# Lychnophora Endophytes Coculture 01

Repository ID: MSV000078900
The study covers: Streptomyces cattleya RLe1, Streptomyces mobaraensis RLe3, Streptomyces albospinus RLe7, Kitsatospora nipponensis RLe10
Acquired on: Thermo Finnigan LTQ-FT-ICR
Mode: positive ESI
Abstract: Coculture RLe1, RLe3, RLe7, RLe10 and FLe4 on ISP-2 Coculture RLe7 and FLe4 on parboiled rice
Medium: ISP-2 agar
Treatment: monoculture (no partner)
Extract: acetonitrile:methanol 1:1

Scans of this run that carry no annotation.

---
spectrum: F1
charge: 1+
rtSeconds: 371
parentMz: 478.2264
peakList:
- {mass: 167.0411, height: 40}
- {mass: 181.0743, height: 31}
- {mass: 183.1835, height: 25}
- {mass: 261.1420, height: 23}
- {mass: 262.1387, height: 29}
- {mass: 286.1543, height: 20}
- {mass: 297.1913, height: 22}
- {mass: 302.1865, height: 24}
- {mass: 306.1881, height: 25}
- {mass: 310.1695, height: 24}
- {mass: 314.1772, height: 20}
- {mass: 358.1651, height: 45}
- {mass: 370.1140, height: 35}
- {mass: 387.0976, height: 31}
- {mass: 387.9483, height: 21}
- {mass: 418.2307, height: 20}
- {mass: 446.2293, height: 36}
- {mass: 447.2753, height: 29}
- {mass: 458.2352, height: 31}
- {mass: 459.1762, height: 45}
- {mass: 460.1854, height: 100}
- {mass: 461.2397, height: 43}

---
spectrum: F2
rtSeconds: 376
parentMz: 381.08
peakList:
- {mass: 155.1565, height: 15}
- {mass: 173.0681, height: 46}
- {mass: 175.1195, height: 15}
- {mass: 199.1765, height: 33}
- {mass: 201.1523, height: 76}
- {mass: 251.1155, height: 22}
- {mass: 267.1359, height: 68}
- {mass: 268.1517, height: 12}
- {mass: 269.2551, height: 29}
- {mass: 289.1787, height: 15}
- {mass: 290.2180, height: 59}
- {mass: 291.1975, height: 17}
- {mass: 335.2397, height: 16}
- {mass: 337.0421, height: 100}
- {mass: 338.1038, height: 23}
- {mass: 345.1730, height: 17}
- {mass: 361.1613, height: 46}
- {mass: 362.0812, height: 44}
- {mass: 363.0951, height: 78}
- {mass: 364.0790, height: 43}
- {mass: 365.0854, height: 13}
- {mass: 370.4172, height: 21}

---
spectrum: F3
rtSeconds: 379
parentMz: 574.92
peakList:
- {mass: 369.2080, height: 34}
- {mass: 395.2582, height: 64}
- {mass: 457.2299, height: 18}
- {mass: 459.2409, height: 21}
- {mass: 460.2629, height: 24}
- {mass: 483.4360, height: 22}
- {mass: 484.4373, height: 22}
- {mass: 515.2919, height: 27}
- {mass: 517.2323, height: 19}
- {mass: 527.1274, height: 37}
- {mass: 528.1950, height: 28}
- {mass: 529.2073, height: 25}
- {mass: 541.2717, height: 23}
- {mass: 542.3235, height: 25}
- {mass: 543.2700, height: 19}
- {mass: 544.3571, height: 24}
- {mass: 554.4817, height: 37}
- {mass: 555.3127, height: 79}
- {mass: 556.2197, height: 82}
- {mass: 557.2051, height: 100}
- {mass: 558.2028, height: 92}
- {mass: 559.1207, height: 24}

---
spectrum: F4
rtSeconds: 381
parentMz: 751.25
peakList:
- {mass: 409.2097, height: 100}
- {mass: 507.2908, height: 24}
- {mass: 509.2996, height: 89}
- {mass: 527.1853, height: 50}
- {mass: 579.2943, height: 48}
- {mass: 585.3210, height: 23}
- {mass: 588.3687, height: 50}
- {mass: 623.2714, height: 39}
- {mass: 659.9721, height: 64}
- {mass: 660.7788, height: 26}
- {mass: 661.6631, height: 25}
- {mass: 669.2191, height: 46}
- {mass: 669.9337, height: 27}
- {mass: 671.1882, height: 22}
- {mass: 677.3848, height: 36}
- {mass: 705.1257, height: 37}
- {mass: 720.4155, height: 25}
- {mass: 731.2504, height: 43}
- {mass: 732.3693, height: 49}
- {mass: 733.3163, height: 66}
- {mass: 734.2023, height: 53}
- {mass: 735.2550, height: 52}

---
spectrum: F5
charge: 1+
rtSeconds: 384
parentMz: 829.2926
peakList:
- {mass: 324.9790, height: 29}
- {mass: 326.0975, height: 3}
- {mass: 486.0973, height: 15}
- {mass: 486.8513, height: 75}
- {mass: 487.8850, height: 8}
- {mass: 504.8691, height: 3}
- {mass: 648.2397, height: 25}
- {mass: 648.8722, height: 100}
- {mass: 649.8535, height: 17}
- {mass: 666.7443, height: 26}
- {mass: 667.9083, height: 4}
- {mass: 810.3145, height: 2}
- {mass: 811.1573, height: 3}

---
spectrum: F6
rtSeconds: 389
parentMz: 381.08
peakList:
- {mass: 155.1387, height: 19}
- {mass: 173.0380, height: 39}
- {mass: 199.1042, height: 31}
- {mass: 201.1552, height: 78}
- {mass: 251.1120, height: 21}
- {mass: 267.0461, height: 66}
- {mass: 269.2355, height: 19}
- {mass: 289.1612, height: 12}
- {mass: 290.2005, height: 55}
- {mass: 321.1752, height: 10}
- {mass: 335.1322, height: 19}
- {mass: 336.3174, height: 11}
- {mass: 337.1694, height: 100}
- {mass: 338.1814, height: 17}
- {mass: 345.1454, height: 14}
- {mass: 361.1524, height: 43}
- {mass: 362.1171, height: 42}
- {mass: 363.1476, height: 79}
- {mass: 364.1876, height: 33}
- {mass: 365.3081, height: 12}
- {mass: 370.0858, height: 11}
- {mass: 371.0181, height: 12}

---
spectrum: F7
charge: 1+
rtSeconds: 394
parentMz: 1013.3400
peakList:
- {mass: 509.1726, height: 7}
- {mass: 527.2097, height: 11}
- {mass: 528.2081, height: 2}
- {mass: 671.2069, height: 19}
- {mass: 672.2074, height: 5}
- {mass: 689.2170, height: 30}
- {mass: 690.2224, height: 8}
- {mass: 691.2697, height: 2}
- {mass: 833.2618, height: 23}
- {mass: 834.2711, height: 8}
- {mass: 835.3777, height: 2}
- {mass: 839.5813, height: 2}
- {mass: 851.2511, height: 38}
- {mass: 852.3059, height: 14}
- {mass: 853.2965, height: 3}
- {mass: 953.2550, height: 100}
- {mass: 954.2766, height: 35}
- {mass: 955.3512, height: 10}
- {mass: 995.2980, height: 10}
- {mass: 996.3112, height: 5}

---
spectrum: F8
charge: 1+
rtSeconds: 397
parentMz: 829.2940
peakList:
- {mass: 324.9820, height: 26}
- {mass: 326.1108, height: 3}
- {mass: 486.2157, height: 17}
- {mass: 486.8835, height: 65}
- {mass: 487.8905, height: 8}
- {mass: 505.0035, height: 2}
- {mass: 648.2316, height: 20}
- {mass: 648.8965, height: 100}
- {mass: 649.9045, height: 14}
- {mass: 666.7894, height: 25}
- {mass: 667.9363, height: 2}
- {mass: 810.0389, height: 2}
- {mass: 811.0865, height: 2}
- {mass: 812.1431, height: 2}
- {mass: 813.2272, height: 2}
- {mass: 815.3907, height: 3}

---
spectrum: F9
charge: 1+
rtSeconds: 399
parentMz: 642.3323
peakList:
- {mass: 459.2251, height: 3}
- {mass: 461.2872, height: 4}
- {mass: 477.2726, height: 3}
- {mass: 528.2366, height: 2}
- {mass: 543.3026, height: 4}
- {mass: 602.9243, height: 4}
- {mass: 608.3593, height: 24}
- {mass: 609.6399, height: 19}
- {mass: 610.3537, height: 100}
- {mass: 611.3240, height: 37}
- {mass: 612.3765, height: 5}
- {mass: 622.2587, height: 3}
- {mass: 623.2518, height: 6}
- {mass: 624.2896, height: 11}
- {mass: 625.2715, height: 8}
- {mass: 626.2790, height: 3}

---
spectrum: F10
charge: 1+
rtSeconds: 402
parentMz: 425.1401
peakList:
- {mass: 264.2221, height: 15}
- {mass: 320.9595, height: 27}
- {mass: 334.3689, height: 7}
- {mass: 336.3958, height: 31}
- {mass: 337.1009, height: 8}
- {mass: 344.2828, height: 10}
- {mass: 345.2615, height: 100}
- {mass: 346.1930, height: 16}
- {mass: 353.3505, height: 14}
- {mass: 367.0211, height: 78}
- {mass: 367.9846, height: 8}
- {mass: 380.9858, height: 65}
- {mass: 381.9814, height: 9}
- {mass: 395.3763, height: 7}
- {mass: 396.1141, height: 9}
- {mass: 406.1647, height: 28}
- {mass: 407.1965, height: 33}
- {mass: 408.2255, height: 24}
- {mass: 409.1335, height: 31}
- {mass: 410.0679, height: 13}
- {mass: 415.0331, height: 13}
- {mass: 415.9272, height: 11}

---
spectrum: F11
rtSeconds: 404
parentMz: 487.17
peakList:
- {mass: 325.1426, height: 13}
- {mass: 366.1266, height: 2}
- {mass: 370.2502, height: 2}
- {mass: 371.1935, height: 3}
- {mass: 372.3093, height: 3}
- {mass: 394.9582, height: 2}
- {mass: 395.9911, height: 2}
- {mass: 396.9240, height: 2}
- {mass: 427.0818, height: 20}
- {mass: 441.0858, height: 2}
- {mass: 451.1417, height: 97}
- {mass: 452.2562, height: 3}
- {mass: 467.3137, height: 9}
- {mass: 468.4539, height: 16}
- {mass: 469.1897, height: 100}
- {mass: 470.2196, height: 11}

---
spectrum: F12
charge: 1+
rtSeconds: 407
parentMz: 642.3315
peakList:
- {mass: 435.2979, height: 2}
- {mass: 461.2777, height: 4}
- {mass: 477.2561, height: 3}
- {mass: 528.2797, height: 2}
- {mass: 543.3330, height: 5}
- {mass: 602.8810, height: 4}
- {mass: 608.2798, height: 28}
- {mass: 609.5380, height: 15}
- {mass: 610.3270, height: 100}
- {mass: 611.3041, height: 37}
- {mass: 612.2885, height: 7}
- {mass: 622.2906, height: 3}
- {mass: 623.2634, height: 6}
- {mass: 624.3199, height: 11}
- {mass: 625.2609, height: 9}
- {mass: 626.3080, height: 4}

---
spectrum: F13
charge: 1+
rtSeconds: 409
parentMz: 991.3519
peakList:
- {mass: 324.9851, height: 15}
- {mass: 486.0654, height: 6}
- {mass: 486.8426, height: 33}
- {mass: 487.8987, height: 2}
- {mass: 648.2399, height: 15}
- {mass: 648.8481, height: 55}
- {mass: 649.9644, height: 7}
- {mass: 666.2878, height: 3}
- {mass: 666.9350, height: 10}
- {mass: 810.2698, height: 16}
- {mass: 810.8984, height: 100}
- {mass: 811.8777, height: 15}
- {mass: 828.8455, height: 27}
- {mass: 829.9506, height: 4}

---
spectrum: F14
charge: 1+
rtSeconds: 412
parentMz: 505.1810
peakList:
- {mass: 118.1325, height: 38}
- {mass: 162.1460, height: 18}
- {mass: 310.1836, height: 15}
- {mass: 313.0462, height: 17}
- {mass: 314.1270, height: 30}
- {mass: 323.0549, height: 9}
- {mass: 324.3739, height: 9}
- {mass: 325.1277, height: 12}
- {mass: 341.1149, height: 31}
- {mass: 343.1938, height: 10}
- {mass: 371.0973, height: 11}
- {mass: 372.0816, height: 9}
- {mass: 387.0806, height: 53}
- {mass: 388.1551, height: 13}
- {mass: 415.2190, height: 19}
- {mass: 425.2117, height: 11}
- {mass: 459.1355, height: 10}
- {mass: 485.1673, height: 48}
- {mass: 486.2542, height: 100}
- {mass: 487.2131, height: 62}
- {mass: 488.2223, height: 22}
- {mass: 489.3697, height: 9}

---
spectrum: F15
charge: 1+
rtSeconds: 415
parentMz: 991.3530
peakList:
- {mass: 325.0267, height: 16}
- {mass: 486.0396, height: 5}
- {mass: 486.8214, height: 36}
- {mass: 487.9441, height: 3}
- {mass: 648.7400, height: 72}
- {mass: 649.8516, height: 9}
- {mass: 666.8462, height: 12}
- {mass: 810.2551, height: 22}
- {mass: 810.8807, height: 100}
- {mass: 811.9106, height: 15}
- {mass: 828.1790, height: 3}
- {mass: 828.8556, height: 26}
- {mass: 829.8773, height: 5}

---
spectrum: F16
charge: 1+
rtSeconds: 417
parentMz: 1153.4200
peakList:
- {mass: 324.9696, height: 13}
- {mass: 486.7277, height: 29}
- {mass: 648.1075, height: 6}
- {mass: 648.8138, height: 33}
- {mass: 666.3888, height: 2}
- {mass: 667.0956, height: 4}
- {mass: 810.1451, height: 6}
- {mass: 810.8257, height: 65}
- {mass: 811.9608, height: 2}
- {mass: 828.8507, height: 18}
- {mass: 972.2485, height: 8}
- {mass: 972.8877, height: 100}
- {mass: 973.8405, height: 3}
- {mass: 990.8567, height: 26}
- {mass: 1105.3246, height: 5}
- {mass: 1106.3070, height: 4}
- {mass: 1107.2606, height: 5}

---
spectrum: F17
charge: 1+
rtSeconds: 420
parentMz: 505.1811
peakList:
- {mass: 118.1043, height: 39}
- {mass: 162.1145, height: 20}
- {mass: 309.2639, height: 11}
- {mass: 313.0838, height: 15}
- {mass: 314.1081, height: 29}
- {mass: 324.2119, height: 10}
- {mass: 325.0542, height: 13}
- {mass: 341.0587, height: 33}
- {mass: 343.1117, height: 10}
- {mass: 371.1849, height: 11}
- {mass: 387.1331, height: 49}
- {mass: 388.1298, height: 17}
- {mass: 414.4456, height: 10}
- {mass: 415.2269, height: 21}
- {mass: 425.2212, height: 11}
- {mass: 459.3215, height: 13}
- {mass: 485.2426, height: 53}
- {mass: 486.2528, height: 100}
- {mass: 487.1925, height: 68}
- {mass: 488.1927, height: 23}
- {mass: 489.1507, height: 9}
- {mass: 494.1083, height: 9}

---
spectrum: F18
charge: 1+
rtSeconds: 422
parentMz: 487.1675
peakList:
- {mass: 324.9768, height: 19}
- {mass: 370.2195, height: 3}
- {mass: 371.1887, height: 3}
- {mass: 395.0959, height: 2}
- {mass: 425.0432, height: 2}
- {mass: 426.2003, height: 3}
- {mass: 427.1925, height: 19}
- {mass: 451.1148, height: 100}
- {mass: 452.1504, height: 8}
- {mass: 467.2425, height: 7}
- {mass: 468.4971, height: 13}
- {mass: 469.2106, height: 95}
- {mass: 470.2213, height: 14}

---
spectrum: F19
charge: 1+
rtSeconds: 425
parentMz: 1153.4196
peakList:
- {mass: 325.0777, height: 15}
- {mass: 485.9636, height: 3}
- {mass: 486.7864, height: 28}
- {mass: 647.9080, height: 4}
- {mass: 648.7977, height: 40}
- {mass: 666.9690, height: 6}
- {mass: 810.8093, height: 83}
- {mass: 812.0990, height: 2}
- {mass: 828.8302, height: 23}
- {mass: 929.3113, height: 2}
- {mass: 972.2382, height: 15}
- {mass: 972.9126, height: 100}
- {mass: 990.1932, height: 3}
- {mass: 990.8750, height: 24}
- {mass: 1105.3141, height: 7}
- {mass: 1106.2346, height: 5}
- {mass: 1107.2837, height: 8}

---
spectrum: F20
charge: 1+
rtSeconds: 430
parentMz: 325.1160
peakList:
- {mass: 84.9986, height: 17}
- {mass: 97.0890, height: 4}
- {mass: 127.0426, height: 29}
- {mass: 145.0486, height: 100}
- {mass: 146.1038, height: 4}
- {mass: 210.9773, height: 6}
- {mass: 234.7827, height: 7}
- {mass: 235.7648, height: 10}
- {mass: 242.7772, height: 4}
- {mass: 253.0598, height: 4}
- {mass: 270.9680, height: 70}
- {mass: 272.0044, height: 7}
- {mass: 281.2394, height: 7}
- {mass: 288.8954, height: 44}
- {mass: 305.1281, height: 10}
- {mass: 306.1991, height: 11}
- {mass: 307.1160, height: 14}
- {mass: 308.0740, height: 10}
- {mass: 309.2662, height: 29}
- {mass: 310.2312, height: 55}
- {mass: 314.0365, height: 3}
- {mass: 314.9136, height: 7}

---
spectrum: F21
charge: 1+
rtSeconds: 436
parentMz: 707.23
peakList:
- {mass: 365.1110, height: 100}
- {mass: 366.2226, height: 6}
- {mass: 515.0569, height: 2}
- {mass: 525.1806, height: 5}
- {mass: 527.1996, height: 5}
- {mass: 543.2189, height: 4}
- {mass: 544.2627, height: 2}
- {mass: 601.5732, height: 5}
- {mass: 615.6270, height: 3}
- {mass: 616.8556, height: 3}
- {mass: 645.1981, height: 4}
- {mass: 664.0538, height: 3}
- {mass: 674.2980, height: 77}
- {mass: 675.3472, height: 30}
- {mass: 676.3615, height: 10}
- {mass: 686.6517, height: 2}
- {mass: 687.4258, height: 5}
- {mass: 688.3650, height: 4}
- {mass: 689.2294, height: 5}
- {mass: 690.3136, height: 4}

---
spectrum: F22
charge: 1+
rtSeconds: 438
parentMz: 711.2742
peakList:
- {mass: 405.1966, height: 7}
- {mass: 433.1566, height: 4}
- {mass: 451.1108, height: 15}
- {mass: 467.0108, height: 11}
- {mass: 468.0493, height: 3}
- {mass: 469.1765, height: 14}
- {mass: 470.1574, height: 3}
- {mass: 486.9812, height: 6}
- {mass: 561.1066, height: 7}
- {mass: 578.4724, height: 4}
- {mass: 579.1433, height: 49}
- {mass: 580.1343, height: 14}
- {mass: 581.0790, height: 4}
- {mass: 597.1060, height: 7}
- {mass: 651.1827, height: 11}
- {mass: 652.2682, height: 6}
- {mass: 675.1971, height: 100}
- {mass: 676.2223, height: 40}
- {mass: 677.1753, height: 7}
- {mass: 693.1814, height: 84}
- {mass: 694.2118, height: 34}
- {mass: 695.2631, height: 9}

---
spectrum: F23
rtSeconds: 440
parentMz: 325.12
peakList:
- {mass: 85.0173, height: 20}
- {mass: 96.9443, height: 4}
- {mass: 127.0682, height: 26}
- {mass: 144.9932, height: 100}
- {mass: 146.1282, height: 4}
- {mass: 211.2125, height: 5}
- {mass: 234.7839, height: 7}
- {mass: 235.7420, height: 13}
- {mass: 252.9758, height: 3}
- {mass: 270.9769, height: 71}
- {mass: 272.0522, height: 7}
- {mass: 279.1729, height: 4}
- {mass: 281.1717, height: 5}
- {mass: 288.9124, height: 44}
- {mass: 305.1150, height: 8}
- {mass: 306.1247, height: 9}
- {mass: 307.1000, height: 13}
- {mass: 308.0221, height: 14}
- {mass: 309.2611, height: 34}
- {mass: 310.3018, height: 58}
- {mass: 314.8545, height: 5}
- {mass: 315.9145, height: 4}

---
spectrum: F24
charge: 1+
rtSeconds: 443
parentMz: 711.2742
peakList:
- {mass: 405.1406, height: 7}
- {mass: 451.0958, height: 22}
- {mass: 467.0377, height: 12}
- {mass: 468.0707, height: 5}
- {mass: 469.1233, height: 30}
- {mass: 487.0569, height: 8}
- {mass: 561.1568, height: 6}
- {mass: 579.0494, height: 56}
- {mass: 580.0848, height: 22}
- {mass: 581.1065, height: 11}
- {mass: 597.0217, height: 8}
- {mass: 601.0396, height: 5}
- {mass: 651.1675, height: 11}
- {mass: 652.2263, height: 6}
- {mass: 675.1779, height: 100}
- {mass: 676.2222, height: 44}
- {mass: 677.1964, height: 22}
- {mass: 681.3284, height: 5}
- {mass: 693.2352, height: 83}
- {mass: 694.2089, height: 38}
- {mass: 695.2174, height: 22}
- {mass: 696.2091, height: 5}

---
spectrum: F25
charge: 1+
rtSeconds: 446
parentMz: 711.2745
peakList:
- {mass: 392.9789, height: 3}
- {mass: 405.1223, height: 8}
- {mass: 433.1937, height: 5}
- {mass: 451.1787, height: 13}
- {mass: 452.1010, height: 3}
- {mass: 467.0485, height: 11}
- {mass: 469.1440, height: 15}
- {mass: 470.1951, height: 3}
- {mass: 487.0010, height: 6}
- {mass: 561.1260, height: 6}
- {mass: 579.0525, height: 53}
- {mass: 580.1334, height: 14}
- {mass: 581.1317, height: 4}
- {mass: 597.0068, height: 7}
- {mass: 651.1655, height: 10}
- {mass: 652.3113, height: 5}
- {mass: 675.1990, height: 100}
- {mass: 676.2087, height: 37}
- {mass: 677.1849, height: 6}
- {mass: 693.1956, height: 80}
- {mass: 694.2328, height: 32}
- {mass: 695.2354, height: 7}

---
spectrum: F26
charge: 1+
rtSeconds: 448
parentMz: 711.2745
peakList:
- {mass: 405.1370, height: 6}
- {mass: 451.0934, height: 21}
- {mass: 452.1187, height: 6}
- {mass: 467.0381, height: 12}
- {mass: 469.1246, height: 32}
- {mass: 470.1334, height: 5}
- {mass: 486.9645, height: 11}
- {mass: 561.1105, height: 5}
- {mass: 579.0571, height: 55}
- {mass: 580.1301, height: 19}
- {mass: 581.1301, height: 11}
- {mass: 596.9328, height: 9}
- {mass: 601.0304, height: 5}
- {mass: 651.2737, height: 11}
- {mass: 675.1814, height: 100}
- {mass: 676.2025, height: 49}
- {mass: 677.1499, height: 22}
- {mass: 681.3323, height: 5}
- {mass: 693.1986, height: 85}
- {mass: 694.2129, height: 42}
- {mass: 695.1925, height: 22}
- {mass: 696.1840, height: 7}

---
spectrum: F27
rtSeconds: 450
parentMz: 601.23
peakList:
- {mass: 427.3293, height: 7}
- {mass: 451.2808, height: 4}
- {mass: 464.4164, height: 4}
- {mass: 469.1501, height: 29}
- {mass: 470.2767, height: 4}
- {mass: 480.2812, height: 4}
- {mass: 484.3499, height: 5}
- {mass: 486.4036, height: 6}
- {mass: 487.2133, height: 5}
- {mass: 508.6813, height: 4}
- {mass: 511.2159, height: 4}
- {mass: 540.2709, height: 4}
- {mass: 541.1968, height: 11}
- {mass: 563.1110, height: 4}
- {mass: 564.3305, height: 5}
- {mass: 565.2224, height: 96}
- {mass: 567.2819, height: 4}
- {mass: 569.3134, height: 7}
- {mass: 581.1752, height: 26}
- {mass: 582.4662, height: 34}
- {mass: 583.2534, height: 100}
- {mass: 584.2258, height: 10}

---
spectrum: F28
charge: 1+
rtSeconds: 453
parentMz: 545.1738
peakList:
- {mass: 156.0636, height: 3}
- {mass: 158.1750, height: 8}
- {mass: 159.1269, height: 3}
- {mass: 365.1465, height: 100}
- {mass: 381.1344, height: 5}
- {mass: 409.2155, height: 4}
- {mass: 428.2405, height: 3}
- {mass: 453.1494, height: 4}
- {mass: 483.2098, height: 3}
- {mass: 484.2216, height: 4}
- {mass: 487.1141, height: 4}
- {mass: 487.9005, height: 3}
- {mass: 499.1429, height: 3}
- {mass: 511.2319, height: 7}
- {mass: 512.2704, height: 5}
- {mass: 513.2856, height: 3}
- {mass: 525.1494, height: 12}
- {mass: 526.2119, height: 12}
- {mass: 527.3518, height: 13}
- {mass: 528.2859, height: 11}
- {mass: 529.3075, height: 5}
- {mass: 533.9160, height: 4}

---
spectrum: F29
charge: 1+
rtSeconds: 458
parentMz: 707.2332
peakList:
- {mass: 365.0994, height: 100}
- {mass: 366.1180, height: 6}
- {mass: 515.3207, height: 2}
- {mass: 525.1713, height: 5}
- {mass: 527.2183, height: 4}
- {mass: 543.1836, height: 5}
- {mass: 544.3966, height: 3}
- {mass: 601.4626, height: 5}
- {mass: 615.5002, height: 2}
- {mass: 616.3363, height: 2}
- {mass: 645.1128, height: 4}
- {mass: 674.2980, height: 74}
- {mass: 675.3016, height: 26}
- {mass: 676.3015, height: 11}
- {mass: 687.0698, height: 6}
- {mass: 688.2274, height: 6}
- {mass: 689.2755, height: 5}
- {mass: 690.3325, height: 4}

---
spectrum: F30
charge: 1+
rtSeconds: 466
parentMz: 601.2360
peakList:
- {mass: 427.2075, height: 7}
- {mass: 451.1441, height: 5}
- {mass: 464.3024, height: 3}
- {mass: 469.1456, height: 29}
- {mass: 470.1877, height: 3}
- {mass: 480.3290, height: 3}
- {mass: 485.2391, height: 2}
- {mass: 486.2310, height: 3}
- {mass: 487.1415, height: 7}
- {mass: 541.2129, height: 15}
- {mass: 542.3223, height: 2}
- {mass: 556.1794, height: 3}
- {mass: 563.1862, height: 3}
- {mass: 565.1647, height: 100}
- {mass: 566.2032, height: 6}
- {mass: 567.2556, height: 3}
- {mass: 568.2675, height: 3}
- {mass: 569.2230, height: 4}
- {mass: 581.2585, height: 12}
- {mass: 582.3682, height: 18}
- {mass: 583.2260, height: 89}
- {mass: 584.1837, height: 13}
